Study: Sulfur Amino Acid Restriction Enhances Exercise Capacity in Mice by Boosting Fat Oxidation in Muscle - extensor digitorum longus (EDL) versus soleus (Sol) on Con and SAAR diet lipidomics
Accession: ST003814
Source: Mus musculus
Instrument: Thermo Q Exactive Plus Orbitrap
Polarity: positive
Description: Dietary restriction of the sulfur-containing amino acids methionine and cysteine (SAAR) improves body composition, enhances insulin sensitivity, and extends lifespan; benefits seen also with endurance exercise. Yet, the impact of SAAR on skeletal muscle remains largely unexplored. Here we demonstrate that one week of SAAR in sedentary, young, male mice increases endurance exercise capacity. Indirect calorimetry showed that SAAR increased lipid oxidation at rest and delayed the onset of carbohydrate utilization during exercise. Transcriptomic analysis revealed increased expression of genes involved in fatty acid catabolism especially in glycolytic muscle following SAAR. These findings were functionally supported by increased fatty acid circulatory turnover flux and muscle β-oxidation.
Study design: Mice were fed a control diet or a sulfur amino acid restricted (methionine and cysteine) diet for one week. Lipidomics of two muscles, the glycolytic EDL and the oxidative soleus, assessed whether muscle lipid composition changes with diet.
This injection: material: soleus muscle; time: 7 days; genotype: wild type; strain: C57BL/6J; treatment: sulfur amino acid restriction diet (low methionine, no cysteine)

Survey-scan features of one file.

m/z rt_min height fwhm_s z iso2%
580.296 6.37 7.7e5 68 - -
660.379 6.37 6.5e5 18 - -
529.261 6.37 6.1e5 54 - -
367.247 6.37 5.2e5 11 - -
295.226 6.37 4.6e5 8 - -
730.385 6.39 3.1e6 22 1 -
564.337 6.39 2.5e6 51 1 -
566.353 6.39 2.4e6 22 1 -
586.343 6.39 2.0e6 17 1 34
552.301 6.39 2.0e6 31 - -
666.405 6.39 1.9e6 45 1 -
504.280 6.39 1.5e6 32 - -
420.222 6.39 1.3e6 57 - -
493.275 6.39 1.3e6 28 - -
429.248 6.39 1.2e6 11 - -
684.379 6.39 1.1e6 39 - -
594.312 6.39 1.1e6 58 - -
784.432 6.39 1.0e6 42 - -
620.327 6.39 9.8e5 50 - -
327.216 6.39 9.1e5 22 - -
700.374 6.39 8.9e5 33 - -
604.353 6.39 8.2e5 10 - -
672.343 6.39 7.6e5 26 - -
520.275 6.39 7.4e5 65 - -
618.348 6.39 6.9e5 54 - -
585.288 6.39 6.8e5 35 - -
684.417 6.39 6.3e5 39 - -
724.447 6.39 6.3e5 74 - -
565.305 6.39 6.0e5 43 - -
738.390 6.39 5.5e5 61 - -
460.253 6.39 5.2e5 25 - -
795.397 6.39 5.1e5 8 - -
701.335 6.39 5.0e5 46 - -
576.300 6.39 4.6e5 10 - -
711.399 6.39 4.6e5 18 - -
383.167 6.41 1.9e6 8 - -
721.361 6.41 1.0e6 26 - -
473.178 6.41 9.2e5 15 - -
790.443 6.41 7.4e5 28 - -
517.262 6.41 6.4e5 24 - -
714.426 6.41 6.2e5 26 - -
654.333 6.41 6.0e5 60 - -
642.332 6.41 5.7e5 8 - -
589.321 6.41 5.6e5 12 - -
411.237 6.41 5.6e5 11 - -
637.363 6.41 5.1e5 24 - -
530.316 6.44 1.6e6 12 - -
616.353 6.44 9.5e5 31 - -
782.416 6.44 6.0e5 51 - -
399.237 6.44 5.5e5 75 - -
627.298 6.44 4.8e5 28 - -
592.369 6.46 3.0e6 25 1 -
478.264 6.46 2.4e6 25 - -
367.172 6.46 1.8e6 35 - -
573.288 6.46 1.7e6 57 - -
647.324 6.46 1.7e6 43 1 -
490.264 6.46 1.2e6 50 - -
472.290 6.46 1.2e6 60 - -
560.342 6.46 1.0e6 51 - -
634.343 6.46 7.5e5 43 - -
401.216 6.46 7.1e5 31 - -
513.266 6.46 4.9e5 52 - -
456.279 6.48 2.7e6 13 1 -
325.200 6.48 2.2e6 28 - -
432.295 6.48 1.9e6 53 - -
481.283 6.48 1.9e6 17 - -
542.317 6.48 1.8e6 24 - -
536.306 6.48 1.7e6 51 - -
636.359 6.48 1.5e6 57 - -
594.348 6.48 1.2e6 70 - -
275.164 6.48 1.2e6 22 - -
523.331 6.48 9.6e5 24 - -
495.299 6.48 7.8e5 74 - -
624.394 6.48 7.7e5 60 - -
594.385 6.48 7.5e5 36 - -
345.190 6.48 7.4e5 36 - -
661.303 6.48 7.4e5 29 - -
526.321 6.48 6.9e5 15 - -
439.273 6.48 6.8e5 11 - -
570.348 6.48 5.8e5 17 - -
550.285 6.48 5.7e5 59 - -
329.174 6.48 5.5e5 10 - -
499.290 6.48 5.0e5 46 - -
654.405 6.48 4.7e5 8 - -
538.322 6.51 2.6e6 54 1 -
936.500 6.51 1.7e6 17 1 -
499.251 6.51 1.6e6 24 - -
524.270 6.51 1.5e6 24 - -
548.343 6.51 1.4e6 95 - -
520.311 6.51 1.3e6 100 - -
562.322 6.51 1.3e6 54 - -
446.274 6.51 1.3e6 88 - -
580.368 6.51 1.1e6 57 - -
450.321 6.51 9.1e5 11 - -
396.274 6.51 9.0e5 15 - -
398.290 6.51 8.1e5 42 - -
502.301 6.51 8.1e5 79 - -
404.227 6.51 7.9e5 65 - -
342.227 6.51 7.8e5 14 - -
337.200 6.51 7.3e5 84 - -
380.227 6.51 7.0e5 45 - -
692.385 6.51 6.8e5 58 - -
415.232 6.51 6.7e5 11 - -
279.159 6.51 6.2e5 10 - -
397.221 6.51 5.6e5 58 - -
860.448 6.51 5.4e5 32 - -
544.311 6.51 5.2e5 26 - -
468.280 6.53 3.0e6 14 1 -
490.301 6.53 2.7e6 45 1 -
255.159 6.53 1.9e6 10 - -
424.305 6.53 1.6e6 15 - -
552.337 6.53 1.5e6 82 - -
576.374 6.53 1.4e6 79 - -
710.395 6.53 1.2e6 49 - -
546.327 6.53 1.2e6 58 - -
384.274 6.53 1.0e6 19 - -
378.248 6.53 9.4e5 21 - -
441.248 6.53 8.5e5 47 - -
515.284 6.53 8.2e5 28 - -
557.295 6.53 8.0e5 51 - -
631.330 6.53 7.2e5 35 - -
497.235 6.53 6.6e5 57 - -
564.374 6.53 6.5e5 84 - -
572.379 6.53 6.4e5 79 - -
271.154 6.53 6.2e5 7 - -
444.259 6.53 6.1e5 43 - -
339.216 6.53 6.1e5 92 - -
376.211 6.55 2.1e6 22 - -
488.321 6.55 1.5e6 33 - -
343.187 6.55 1.4e6 8 - -
550.358 6.55 1.3e6 24 - -
430.243 6.55 1.2e6 22 - -
520.348 6.55 1.1e6 33 - -
328.211 6.55 1.1e6 14 - -
562.358 6.55 1.0e6 58 - -
304.211 6.55 9.6e5 14 - -
867.419 6.55 8.6e5 17 - -
486.306 6.55 8.5e5 50 - -
327.180 6.55 8.4e5 31 - -
466.300 6.55 7.8e5 26 - -
588.374 6.55 7.6e5 67 - -
636.395 6.55 7.3e5 63 - -
544.348 6.55 6.9e5 97 - -
443.225 6.55 6.9e5 17 - -
438.321 6.55 6.8e5 11 - -
530.295 6.55 6.1e5 42 - -
590.389 6.55 6.0e5 116 - -
513.230 6.55 5.4e5 15 - -
428.264 6.55 5.1e5 35 - -
427.232 6.55 5.1e5 7 - -
358.258 6.55 4.6e5 7 - -
382.243 6.58 2.4e6 14 - -
364.232 6.58 1.9e6 17 - -
502.337 6.58 1.5e6 92 - -
414.284 6.58 1.4e6 31 - -
793.382 6.58 1.4e6 18 1 -
446.311 6.58 1.4e6 42 - -
650.410 6.58 1.0e6 77 - -
496.311 6.58 8.2e5 35 - -
634.379 6.58 7.7e5 54 - -
420.295 6.58 6.9e5 8 - -
766.422 6.58 6.5e5 60 - -
528.353 6.58 5.7e5 64 - -
705.367 6.58 5.3e5 33 - -
824.391 6.58 5.1e5 10 - -
342.263 6.60 2.6e6 13 - -
440.300 6.60 7.7e5 24 - -
846.469 6.62 2.3e6 29 1 -
358.222 6.62 8.8e5 19 - -
321.206 6.62 7.4e5 96 - -
742.422 6.62 7.3e5 40 - -
534.363 6.62 6.6e5 29 - -
904.511 6.62 6.0e5 18 - -
726.426 6.62 5.9e5 49 - -
446.238 6.62 5.7e5 14 - -
413.253 6.62 5.5e5 7 - -
634.416 6.62 5.4e5 64 - -
546.291 6.62 5.1e5 40 - -
409.219 6.62 5.0e5 40 - -
840.458 6.62 4.6e5 22 - -
388.269 6.65 2.3e6 18 - -
622.343 6.65 2.1e6 57 - -
442.316 6.65 2.0e6 21 1 -
719.345 6.65 1.9e6 22 1 -
307.190 6.65 1.3e6 40 - -
629.314 6.65 1.2e6 47 - -
516.353 6.65 1.1e6 68 - -
460.326 6.65 1.1e6 40 - -
920.505 6.65 1.1e6 24 1 -
514.337 6.65 1.1e6 45 - -
786.411 6.65 1.0e6 45 - -
830.474 6.65 8.9e5 45 - -
662.374 6.65 8.3e5 68 - -
678.405 6.65 7.8e5 86 - -
392.263 6.65 7.3e5 17 - -
542.369 6.65 7.3e5 71 - -
814.443 6.65 7.0e5 49 - -
454.264 6.65 6.8e5 11 - -
770.453 6.65 6.8e5 50 - -
470.311 6.65 6.7e5 79 - -
